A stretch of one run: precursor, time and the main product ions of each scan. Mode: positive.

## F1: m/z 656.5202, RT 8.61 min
654.422|1.00;226.947|0.80;
204.132|0.61;169.161|0.53;
277.096|0.52;398.184|0.50;
278.234|0.49;152.160|0.48;
184.070|0.48;224.125|0.48;
299.113|0.48;371.311|0.47;
521.846|0.47;307.180|0.45;
365.208|0.45;520.343|0.45;
130.077|0.44;199.113|0.44;
641.355|0.44;231.060|0.42;
151.158|0.41;318.886|0.41

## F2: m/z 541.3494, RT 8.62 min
200.949|1.00;135.001|0.47;
311.988|0.47;266.912|0.41;
358.153|0.39;139.071|0.37;
226.947|0.36;310.924|0.34;
250.984|0.34;367.311|0.34;
122.065|0.33;302.313|0.33;
202.956|0.32;272.258|0.32;
243.937|0.31;217.049|0.30;
272.146|0.29;336.915|0.29;
505.335|0.29;539.413|0.29;
273.217|0.28;342.218|0.28

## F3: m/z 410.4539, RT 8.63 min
368.300|1.00;105.067|0.97;
159.117|0.97;119.086|0.95;
269.183|0.94;373.297|0.94;
184.074|0.90;367.269|0.89;
228.144|0.87;237.104|0.87;
267.211|0.84;309.242|0.84;
173.007|0.82;177.096|0.82;
249.090|0.79;301.058|0.76;
408.279|0.76;177.162|0.71;
208.951|0.71;157.099|0.70;
209.081|0.70;211.126|0.70

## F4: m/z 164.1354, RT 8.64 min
135.103|1.00;134.096|0.71;
149.116|0.43;121.089|0.36;
136.109|0.28;120.080|0.27;
105.046|0.20;123.079|0.20;
122.089|0.19;146.095|0.17;
148.108|0.17;47.965|0.14;
135.033|0.12;133.084|0.05

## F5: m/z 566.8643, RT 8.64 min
226.949|1.00;167.034|0.43;
158.967|0.30;184.081|0.22;
159.112|0.19;227.171|0.18;
315.192|0.18;424.318|0.18;
549.332|0.18;435.280|0.17;
311.279|0.17;168.035|0.16;
227.967|0.16;423.314|0.16;
226.153|0.16;362.275|0.16;
178.965|0.15;279.158|0.15;
223.033|0.15;155.022|0.14;
298.110|0.13;499.296|0.13

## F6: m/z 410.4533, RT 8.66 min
157.103|1.00;242.282|0.85;
316.246|0.48;159.125|0.44;
173.140|0.43;349.198|0.41;
133.107|0.40;223.144|0.40;
226.176|0.40;277.120|0.38;
247.240|0.37;167.069|0.36;
231.048|0.35;371.158|0.34;
150.127|0.33;161.137|0.33;
187.148|0.33;270.307|0.33;
191.105|0.33;238.166|0.32;
200.148|0.31;367.307|0.31

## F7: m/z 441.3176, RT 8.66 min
107.087|1.00;396.221|0.84;
241.198|0.83;439.266|0.83;
274.219|0.76;210.110|0.73;
133.105|0.71;425.273|0.69;
311.243|0.68;235.150|0.66;
389.723|0.65;269.186|0.64;
177.090|0.63;199.024|0.60;
94.069|0.59;365.311|0.56;
143.080|0.55;174.920|0.55;
385.234|0.55;184.078|0.54;
399.146|0.53;433.273|0.53

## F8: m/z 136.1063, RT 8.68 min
121.089|1.00;120.081|0.26;
106.065|0.25;134.097|0.24;
105.042|0.09;119.078|0.09;
107.069|0.09;105.064|0.08;
96.085|0.07;117.054|0.07;
122.091|0.06

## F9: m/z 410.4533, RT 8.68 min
186.224|1.00;242.287|0.79;
146.102|0.52;252.188|0.51;
328.203|0.51;189.094|0.50;
95.086|0.50;165.133|0.50;
174.092|0.48;175.005|0.46;
123.944|0.44;199.002|0.44;
309.085|0.44;375.300|0.44;
255.206|0.43;185.131|0.42;
115.031|0.40;123.042|0.40;
199.139|0.40;368.308|0.40;
273.179|0.39;297.221|0.37

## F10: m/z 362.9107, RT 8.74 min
158.963|1.00;361.242|0.70;
158.109|0.55;177.162|0.52;
361.210|0.48;149.020|0.45;
109.106|0.40;159.115|0.39;
253.044|0.39;157.103|0.38;
319.944|0.37;306.180|0.36;
159.962|0.35;361.143|0.34;
226.950|0.33;211.146|0.31;
361.280|0.30;255.170|0.29;
250.134|0.27;225.166|0.27;
247.231|0.27;122.982|0.23

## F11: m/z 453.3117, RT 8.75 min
451.317|1.00;165.051|0.89;
211.095|0.88;184.073|0.86;
321.699|0.78;305.109|0.74;
385.274|0.74;163.086|0.73;
226.081|0.67;451.206|0.67;
320.126|0.64;149.096|0.62;
387.238|0.62;173.015|0.56;
329.238|0.56;249.908|0.53;
343.244|0.53;226.956|0.52;
434.314|0.52;137.062|0.51;
448.357|0.51;325.152|0.49

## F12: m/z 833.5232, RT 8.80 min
184.076|1.00;226.957|0.59;
185.074|0.53;294.930|0.49;
435.313|0.47;829.477|0.39;
518.476|0.34;295.207|0.33;
775.492|0.33;328.235|0.32;
419.283|0.32;432.135|0.32;
227.946|0.30;259.137|0.30;
363.234|0.30;424.876|0.30;
439.113|0.30;441.342|0.30;
626.356|0.30;409.020|0.29;
829.551|0.29;830.618|0.29

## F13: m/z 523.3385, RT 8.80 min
451.358|1.00;457.357|0.86;
164.079|0.85;485.361|0.85;
257.158|0.78;239.090|0.70;
482.372|0.69;457.297|0.65;
453.330|0.64;502.330|0.64;
520.336|0.64;183.065|0.62;
313.143|0.60;349.265|0.59;
504.720|0.59;456.344|0.57;
184.895|0.56;454.242|0.55;
454.332|0.55;225.119|0.53;
520.449|0.50;521.366|0.50

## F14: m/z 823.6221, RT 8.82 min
423.323|1.00;441.332|0.47;
424.325|0.16;382.310|0.12;
425.341|0.11;442.326|0.11;
184.070|0.10;190.042|0.07;
385.248|0.07;420.332|0.07;
242.923|0.07;381.304|0.07;
729.385|0.07;437.339|0.06;
802.836|0.06;393.202|0.06;
467.363|0.06;503.353|0.06;
259.128|0.06;401.277|0.06;
235.123|0.06;366.318|0.06

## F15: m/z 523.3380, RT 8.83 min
521.176|1.00;111.120|0.84;
340.301|0.78;521.403|0.78;
104.106|0.77;184.069|0.75;
447.263|0.75;370.171|0.69;
466.481|0.69;150.101|0.68;
361.265|0.66;407.360|0.66;
463.194|0.66;388.241|0.64;
465.329|0.64;157.088|0.58;
188.113|0.58;283.277|0.58;
464.334|0.57;520.250|0.56;
269.138|0.55;327.227|0.52

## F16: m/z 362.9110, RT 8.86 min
158.964|1.00;361.238|0.32;
227.968|0.24;305.221|0.23;
122.096|0.22;212.085|0.22;
105.068|0.20;360.317|0.19;
360.244|0.18;149.028|0.18;
345.168|0.17;185.136|0.16;
163.106|0.16;151.095|0.15;
226.953|0.14;305.141|0.07

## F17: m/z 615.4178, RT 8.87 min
613.347|1.00;184.068|0.92;
194.119|0.88;213.121|0.64;
367.045|0.55;387.319|0.55;
417.410|0.50;613.398|0.50;
147.073|0.50;136.060|0.47;
385.305|0.47;551.383|0.47;
123.086|0.46;180.144|0.46;
516.384|0.46;131.046|0.44;
559.299|0.44;144.986|0.42;
361.261|0.41;313.284|0.41;
500.472|0.41;158.967|0.40

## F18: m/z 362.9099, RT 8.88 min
158.963|1.00;226.946|0.73;
179.101|0.44;361.235|0.40;
264.211|0.38;207.132|0.35;
227.949|0.29;301.183|0.29;
209.075|0.25;157.100|0.23;
361.325|0.19

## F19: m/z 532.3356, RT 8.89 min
144.069|1.00;175.149|0.79;
326.901|0.79;226.951|0.76;
465.348|0.76;444.802|0.71;
488.367|0.70;488.750|0.70;
500.323|0.70;307.176|0.69;
148.018|0.67;255.166|0.67;
326.099|0.67;397.052|0.67;
467.330|0.67;287.093|0.66;
529.398|0.64;416.279|0.60;
530.384|0.59;473.294|0.57;
200.944|0.53;252.092|0.53

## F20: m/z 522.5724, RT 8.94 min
184.073|1.00;488.331|0.64;
234.114|0.63;488.836|0.59;
413.307|0.52;520.339|0.52;
104.106|0.50;167.029|0.49;
421.246|0.47;270.319|0.45;
266.172|0.44;489.334|0.42;
158.970|0.40;337.060|0.40;
415.206|0.40;520.373|0.40;
387.241|0.39;169.018|0.38;
478.385|0.35;226.947|0.34;
485.336|0.34;324.938|0.32

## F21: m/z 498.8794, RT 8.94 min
226.954|1.00;496.561|0.27;
158.962|0.26;456.351|0.26;
294.942|0.25;227.986|0.18;
458.316|0.17;429.220|0.16;
261.147|0.15;173.084|0.14;
441.315|0.14;161.011|0.14;
497.379|0.14;341.319|0.13;
433.345|0.13;442.344|0.13;
373.125|0.13;302.238|0.12;
455.538|0.12;330.240|0.12;
464.360|0.12;88.922|0.11

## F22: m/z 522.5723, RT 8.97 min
488.336|1.00;184.065|0.92;
270.316|0.92;334.321|0.84;
520.304|0.82;329.260|0.77;
221.150|0.73;520.387|0.73;
151.041|0.71;455.342|0.71;
455.266|0.67;109.024|0.66;
206.914|0.66;517.846|0.66;
279.248|0.60;520.346|0.59;
335.220|0.58;462.269|0.58;
137.020|0.56;173.023|0.56;
483.251|0.56;488.821|0.56

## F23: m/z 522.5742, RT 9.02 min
391.337|1.00;453.328|0.88;
460.350|0.86;481.384|0.86;
465.327|0.82;217.123|0.79;
518.195|0.71;282.269|0.68;
191.103|0.67;270.305|0.67;
355.133|0.67;417.285|0.64;
487.358|0.64;504.367|0.63;
205.123|0.60;454.332|0.60;
121.061|0.59;507.523|0.59;
195.099|0.58;252.871|0.56;
282.313|0.56;392.330|0.55

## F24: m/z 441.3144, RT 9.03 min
109.104|1.00;191.105|0.89;
439.508|0.77;213.161|0.65;
407.339|0.61;372.255|0.60;
133.105|0.58;205.126|0.54;
260.956|0.54;173.127|0.53;
287.235|0.53;201.124|0.52;
426.333|0.52;311.300|0.51;
94.073|0.50;175.111|0.50;
379.296|0.50;107.081|0.49;
191.174|0.49;163.144|0.48;
187.109|0.48;252.175|0.48

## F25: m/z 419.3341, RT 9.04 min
365.319|1.00;157.104|0.73;
147.117|0.67;173.129|0.65;
159.115|0.64;133.098|0.61;
161.135|0.56;383.325|0.56;
197.127|0.51;187.151|0.50;
175.111|0.46;171.116|0.43;
95.085|0.42;189.164|0.40;
185.133|0.37;123.114|0.36;
289.251|0.35;145.098|0.34;
203.149|0.33;245.229|0.32;
225.162|0.31;135.124|0.29

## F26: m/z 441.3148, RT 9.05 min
439.504|1.00;438.503|0.69;
413.286|0.32;175.094|0.30;
161.132|0.28;191.177|0.28;
248.162|0.28;298.750|0.26;
323.275|0.26;352.206|0.26;
155.069|0.25;437.210|0.25;
371.240|0.24;295.211|0.23;
355.126|0.23;421.258|0.23;
191.103|0.23;241.195|0.23;
243.274|0.23;372.203|0.22;
187.110|0.21;329.239|0.21

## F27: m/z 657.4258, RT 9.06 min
231.173|1.00;641.549|0.97;
655.430|0.97;380.314|0.95;
317.128|0.92;518.395|0.92;
655.336|0.92;401.357|0.86;
443.277|0.86;236.125|0.82;
226.950|0.78;233.083|0.78;
518.177|0.78;121.100|0.77;
454.353|0.72;551.818|0.72;
514.478|0.71;216.921|0.69;
283.136|0.69;321.239|0.69;
589.350|0.69;459.398|0.68

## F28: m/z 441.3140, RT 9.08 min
439.508|1.00;438.499|0.62;
184.073|0.27;107.083|0.25;
271.236|0.16;137.133|0.15;
270.322|0.15;215.254|0.13;
183.119|0.13;161.097|0.13;
175.946|0.13;133.101|0.12;
140.080|0.12;323.322|0.11;
280.188|0.11;353.280|0.11;
269.194|0.11;278.060|0.11;
93.066|0.10;177.163|0.10;
233.160|0.10;296.129|0.10

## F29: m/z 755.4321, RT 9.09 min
687.484|1.00;688.483|0.28;
556.511|0.21;274.251|0.15;
441.332|0.15;575.409|0.13;
711.395|0.12;600.345|0.12;
226.942|0.11;574.521|0.11;
107.050|0.11;221.136|0.11;
435.104|0.11;476.959|0.10;
293.269|0.10;462.878|0.10;
505.356|0.10;100.082|0.10;
265.174|0.10;386.311|0.10;
554.370|0.10;263.139|0.10

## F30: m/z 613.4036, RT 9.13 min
158.963|1.00;200.946|0.82;
226.955|0.70;408.958|0.58;
443.252|0.49;480.326|0.49;
243.936|0.46;208.042|0.42;
545.350|0.42;349.163|0.41;
329.088|0.40;517.355|0.40;
221.121|0.38;301.130|0.38;
469.289|0.37;573.497|0.37;
392.335|0.35;340.908|0.34;
556.369|0.34;431.368|0.32;
202.865|0.31;312.071|0.30

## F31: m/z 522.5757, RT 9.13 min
520.426|1.00;484.356|0.99;
519.340|0.83;104.114|0.80;
137.061|0.80;353.090|0.75;
251.198|0.74;413.276|0.71;
252.126|0.70;383.200|0.68;
270.319|0.65;506.378|0.65;
318.112|0.59;389.326|0.59;
505.397|0.59;164.084|0.55;
222.147|0.52;479.297|0.52;
388.886|0.48;184.073|0.41;
519.380|0.41;259.325|0.36

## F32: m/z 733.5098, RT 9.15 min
226.951|1.00;551.463|0.81;
200.956|0.80;393.297|0.78;
336.921|0.75;556.877|0.69;
481.296|0.64;265.964|0.63;
243.944|0.59;487.371|0.59;
712.460|0.59;438.500|0.57;
471.440|0.57;327.057|0.56;
450.318|0.55;588.401|0.55;
506.352|0.54;404.916|0.53;
472.915|0.53;484.484|0.53;
518.493|0.53;305.244|0.51

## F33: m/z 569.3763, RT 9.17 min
226.948|1.00;227.951|0.24;
211.065|0.19;233.070|0.19;
184.074|0.18;185.927|0.18;
140.959|0.18;445.259|0.18;
113.132|0.17;480.243|0.16;
158.961|0.15;359.220|0.15;
90.975|0.14;434.312|0.14;
425.272|0.14;451.238|0.13;
315.191|0.13;339.312|0.13;
429.300|0.12;232.912|0.12;
528.418|0.12;353.202|0.11

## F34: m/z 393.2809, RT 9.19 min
149.023|1.00;150.026|0.33;
282.178|0.18;281.169|0.18;
145.108|0.17;348.232|0.14;
192.992|0.11;280.217|0.10;
186.104|0.10;109.100|0.10;
299.180|0.09;167.026|0.07;
283.186|0.07;199.010|0.06;
231.245|0.06;389.728|0.06;
149.137|0.05;149.195|0.05

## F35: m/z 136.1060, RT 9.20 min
121.087|1.00;120.080|0.71;
106.065|0.36;134.097|0.18;
122.092|0.17;107.087|0.11;
95.073|0.10;93.056|0.09;
104.047|0.09;118.068|0.09;
81.064|0.09;103.057|0.09;
134.115|0.08;132.078|0.07;
110.933|0.05

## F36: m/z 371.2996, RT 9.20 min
111.045|1.00;129.055|0.66;
101.061|0.49;147.064|0.19;
130.064|0.11;179.136|0.10;
102.065|0.10;189.165|0.09;
150.123|0.09;119.059|0.09;
136.123|0.08;127.040|0.08;
183.954|0.08;331.133|0.08;
207.932|0.07;333.339|0.07;
369.233|0.06;327.277|0.06;
102.915|0.05

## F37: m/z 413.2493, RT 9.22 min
301.141|1.00;189.016|0.93;
150.129|0.36;301.104|0.22;
171.115|0.18;171.006|0.18;
304.155|0.17;303.142|0.16;
145.104|0.16;354.331|0.16;
302.144|0.16;211.141|0.16;
109.117|0.15;111.044|0.15;
383.343|0.15;162.944|0.15;
172.009|0.15;190.019|0.12;
133.105|0.12;173.130|0.12;
134.090|0.11;109.099|0.11

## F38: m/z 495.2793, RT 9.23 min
226.953|1.00;158.963|0.82;
142.868|0.56;224.168|0.55;
429.291|0.52;490.470|0.50;
493.384|0.48;187.069|0.46;
427.313|0.46;341.242|0.43;
336.877|0.41;413.280|0.41;
450.147|0.41;319.305|0.39;
333.158|0.38;492.924|0.38;
278.179|0.37;333.187|0.36;
386.064|0.35;158.098|0.34;
358.144|0.34;478.564|0.34

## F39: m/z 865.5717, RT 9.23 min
495.300|1.00;393.296|0.67;
496.306|0.17;394.301|0.15;
474.355|0.13;184.071|0.09;
200.949|0.08;513.310|0.08;
336.921|0.07;497.299|0.07;
413.264|0.07;396.853|0.06;
226.950|0.06;329.112|0.06;
689.486|0.06;478.332|0.06;
728.488|0.06;477.350|0.06;
395.091|0.05;514.312|0.05;
494.959|0.05;658.129|0.05

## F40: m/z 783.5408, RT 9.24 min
393.296|1.00;413.263|0.78;
394.300|0.19;414.268|0.18;
391.278|0.16;415.271|0.06

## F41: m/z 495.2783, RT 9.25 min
455.350|1.00;456.347|0.76;
413.272|0.50;158.963|0.38;
223.033|0.37;441.200|0.34;
356.243|0.30;125.054|0.30;
135.114|0.28;207.097|0.27;
288.918|0.27;157.043|0.27;
493.253|0.24;182.128|0.24;
447.388|0.23;493.368|0.23;
226.952|0.23;492.533|0.23;
207.025|0.22;431.134|0.22;
145.098|0.21;457.445|0.19

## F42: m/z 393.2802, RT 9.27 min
149.021|1.00;133.102|0.20;
199.962|0.20;281.233|0.18;
110.107|0.16;150.025|0.16;
391.171|0.16;159.117|0.15;
171.109|0.15;123.116|0.14;
200.920|0.14;150.130|0.12;
283.132|0.12

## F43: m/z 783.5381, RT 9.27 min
393.296|1.00;413.261|0.85;
184.075|0.58;414.265|0.32;
391.285|0.31;416.276|0.24;
394.306|0.21;446.909|0.19;
514.892|0.18;164.065|0.17;
723.482|0.16;425.329|0.16;
262.073|0.15;578.116|0.14;
300.206|0.14;713.555|0.14;
739.322|0.14;438.337|0.14;
413.186|0.14;378.917|0.13;
518.493|0.13;650.379|0.13

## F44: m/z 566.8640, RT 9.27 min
226.951|1.00;158.961|0.35;
294.940|0.25;456.350|0.18;
142.124|0.16;227.957|0.16;
409.176|0.16;209.118|0.15;
532.857|0.14;227.180|0.14;
535.193|0.13;430.279|0.13;
138.096|0.12;342.304|0.12;
393.291|0.12;361.003|0.12;
483.249|0.12;535.359|0.12;
269.215|0.12;122.065|0.12;
345.196|0.11;507.342|0.11

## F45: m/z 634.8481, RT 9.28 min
226.948|1.00;362.928|0.60;
430.910|0.32;294.934|0.22;
337.943|0.19;436.340|0.16;
456.369|0.15;410.232|0.14;
431.990|0.14;200.945|0.13;
310.921|0.12;294.178|0.12;
574.480|0.12;431.919|0.12;
338.225|0.11;335.219|0.11;
364.148|0.11;598.398|0.11;
265.091|0.10;632.526|0.10;
534.426|0.10;397.169|0.10

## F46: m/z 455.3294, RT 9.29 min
413.259|1.00;75.066|0.90;
452.524|0.79;453.531|0.73;
453.351|0.66;251.092|0.60;
322.949|0.56;111.116|0.52;
163.142|0.51;438.146|0.51;
198.920|0.45;252.880|0.43;
287.202|0.41;301.138|0.41;
415.287|0.41;439.201|0.40;
265.137|0.38;450.226|0.37;
414.269|0.33;412.052|0.29;
121.067|0.28;149.100|0.27

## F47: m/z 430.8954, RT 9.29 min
158.963|1.00;133.101|0.34;
379.335|0.32;197.134|0.31;
173.130|0.30;157.101|0.29;
226.952|0.29;189.160|0.26;
191.149|0.26;135.124|0.23;
47.900|0.22;169.103|0.21;
171.116|0.21;429.311|0.21;
95.089|0.21;159.117|0.21;
132.090|0.19;257.193|0.18;
149.091|0.18;339.299|0.17;
174.134|0.17;303.268|0.17

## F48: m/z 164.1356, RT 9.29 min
135.102|1.00;134.096|0.61;
120.078|0.27;134.020|0.17;
132.053|0.14;136.110|0.14;
146.081|0.13;147.095|0.10;
121.091|0.09;148.112|0.08;
149.122|0.08;164.133|0.05;
123.094|0.04

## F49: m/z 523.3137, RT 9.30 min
455.350|1.00;456.357|0.30;
478.332|0.22;341.325|0.16;
473.360|0.15;226.944|0.14;
435.327|0.14;158.967|0.14;
270.318|0.13;252.865|0.13;
439.318|0.12;294.862|0.12;
201.051|0.11;520.570|0.11;
447.277|0.11;520.344|0.11;
521.584|0.11;521.289|0.11;
486.361|0.10;453.339|0.10;
489.302|0.10;160.007|0.10

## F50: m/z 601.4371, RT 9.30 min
226.951|1.00;535.398|1.00;
245.966|0.71;310.925|0.64;
341.314|0.60;485.392|0.59;
249.147|0.56;331.177|0.55;
172.094|0.54;253.118|0.52;
597.387|0.52;585.351|0.51;
598.910|0.49;212.102|0.48;
329.235|0.48;533.381|0.48;
311.241|0.47;158.964|0.46;
437.897|0.46;503.397|0.46;
514.319|0.46;272.245|0.45

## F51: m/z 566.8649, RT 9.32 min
226.949|1.00;158.963|0.29;
523.352|0.11;131.087|0.11;
126.012|0.11;362.926|0.11;
497.323|0.11;95.094|0.10;
228.958|0.10;307.257|0.10;
337.182|0.10;355.132|0.09;
169.017|0.09;457.181|0.08;
316.309|0.08;504.226|0.08;
551.568|0.08;139.075|0.08;
201.163|0.08;411.328|0.07;
502.092|0.07;564.511|0.07

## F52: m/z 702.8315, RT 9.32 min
226.952|1.00;362.925|0.26;
484.312|0.15;246.162|0.15;
565.447|0.15;158.964|0.14;
228.947|0.14;605.413|0.13;
420.876|0.13;669.447|0.12;
126.050|0.11;417.259|0.11;
465.310|0.11;431.902|0.11;
234.104|0.11;430.914|0.11;
565.414|0.11;342.196|0.11;
530.341|0.11;339.290|0.10;
227.952|0.10;683.459|0.10

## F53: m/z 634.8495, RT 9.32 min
226.949|1.00;447.331|0.14;
256.991|0.13;158.963|0.12;
159.104|0.12;387.169|0.12;
421.269|0.12;545.369|0.12;
363.180|0.11;499.016|0.11;
565.405|0.11;273.188|0.10;
296.181|0.10;451.112|0.10;
533.357|0.10;464.298|0.10;
227.246|0.09;424.235|0.09;
439.208|0.09;221.123|0.09;
398.267|0.09;431.927|0.09

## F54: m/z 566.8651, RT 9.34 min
226.950|1.00;158.963|0.35;
161.129|0.14;315.049|0.14;
227.039|0.13;164.098|0.12;
242.940|0.12;151.072|0.11;
142.081|0.10;180.108|0.10;
156.101|0.10;146.911|0.09;
184.080|0.09;266.135|0.09;
229.082|0.09;149.129|0.09;
260.050|0.09;261.149|0.08;
310.309|0.08;357.242|0.08;
405.159|0.08;294.934|0.08

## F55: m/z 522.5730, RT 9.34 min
455.335|1.00;406.302|0.98;
270.307|0.65;130.097|0.63;
188.076|0.55;227.105|0.54;
201.129|0.53;337.935|0.53;
184.981|0.52;121.110|0.50;
158.966|0.50;520.576|0.50;
228.953|0.49;482.264|0.49;
339.165|0.48;457.350|0.47;
296.287|0.46;226.955|0.45;
460.245|0.44;271.315|0.43;
272.931|0.43;478.330|0.43

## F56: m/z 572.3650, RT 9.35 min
400.245|1.00;444.310|0.72;
158.963|0.69;513.374|0.69;
512.372|0.65;197.974|0.64;
514.371|0.60;266.138|0.58;
461.276|0.57;434.333|0.56;
127.071|0.56;348.156|0.56;
460.259|0.54;329.229|0.52;
375.271|0.51;190.121|0.50;
202.117|0.49;253.113|0.49;
200.948|0.47;249.124|0.45;
334.250|0.45;489.299|0.45

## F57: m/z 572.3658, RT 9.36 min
348.140|1.00;266.137|0.94;
174.925|0.80;202.122|0.75;
400.238|0.60;462.271|0.60;
513.355|0.59;304.836|0.58;
432.356|0.58;136.082|0.57;
217.083|0.55;138.016|0.52;
174.956|0.52;267.145|0.52;
569.373|0.52;218.917|0.51;
220.141|0.49;357.200|0.49;
404.907|0.48;437.336|0.47;
311.179|0.46;510.978|0.46

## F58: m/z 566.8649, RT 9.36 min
226.950|1.00;158.963|0.43;
294.945|0.17;227.953|0.15;
261.248|0.11;133.083|0.11;
219.138|0.09;376.297|0.09;
184.072|0.08;478.800|0.08;
249.234|0.08;500.327|0.08;
223.109|0.08;455.343|0.08;
458.905|0.08;443.300|0.07;
564.405|0.07;240.175|0.07;
340.280|0.07;283.151|0.07;
501.360|0.07;232.911|0.07

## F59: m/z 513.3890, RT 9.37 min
175.947|1.00;195.095|0.80;
511.288|0.79;326.911|0.78;
146.983|0.76;380.237|0.75;
200.951|0.68;404.915|0.68;
290.794|0.63;510.575|0.62;
199.116|0.59;309.129|0.59;
348.780|0.58;246.177|0.55;
243.940|0.51;295.872|0.51;
385.295|0.50;511.347|0.49;
233.036|0.47;226.960|0.46;
439.249|0.46;341.301|0.43

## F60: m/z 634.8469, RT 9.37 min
226.950|1.00;158.962|0.19;
362.925|0.13;227.957|0.11;
263.870|0.09;632.433|0.09;
173.071|0.08;184.072|0.08;
215.074|0.08;559.132|0.08;
353.292|0.08;364.937|0.08;
588.380|0.08;218.111|0.08;
327.055|0.08;294.937|0.07;
532.409|0.07;632.447|0.07;
193.021|0.07;595.415|0.07;
172.120|0.07;430.897|0.07

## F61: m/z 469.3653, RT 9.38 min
467.530|1.00;200.952|0.44;
466.538|0.43;390.324|0.40;
265.970|0.31;362.244|0.30;
203.027|0.29;426.338|0.29;
197.975|0.27;466.672|0.27;
456.271|0.26;465.225|0.24;
415.310|0.22;129.980|0.16;
301.207|0.16

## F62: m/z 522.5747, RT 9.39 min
371.185|1.00;270.271|0.97;
483.349|0.93;200.950|0.92;
520.443|0.89;510.597|0.84;
215.103|0.82;385.241|0.82;
413.260|0.82;520.393|0.79;
104.105|0.77;179.106|0.74;
231.039|0.74;519.263|0.74;
184.894|0.72;463.342|0.72;
405.184|0.71;278.144|0.66;
391.308|0.66;418.129|0.66;
433.281|0.66;465.225|0.64

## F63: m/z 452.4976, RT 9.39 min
386.207|1.00;90.979|0.94;
248.142|0.94;221.830|0.89;
253.142|0.84;203.902|0.81;
254.280|0.81;304.229|0.81;
413.273|0.81;414.252|0.81;
175.038|0.78;295.018|0.78;
394.262|0.78;187.008|0.73;
307.212|0.73;147.083|0.70;
409.345|0.67;158.971|0.59;
271.244|0.57;371.169|0.38;
230.918|0.27

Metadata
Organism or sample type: Acropora yongei
Instrument: maXis
Study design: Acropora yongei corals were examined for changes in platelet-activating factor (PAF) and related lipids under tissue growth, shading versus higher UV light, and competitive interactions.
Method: C18 UPLC, positive ESI, maXis Q-TOF
Extract: 70% methanol
Material: coral tissue extract
Data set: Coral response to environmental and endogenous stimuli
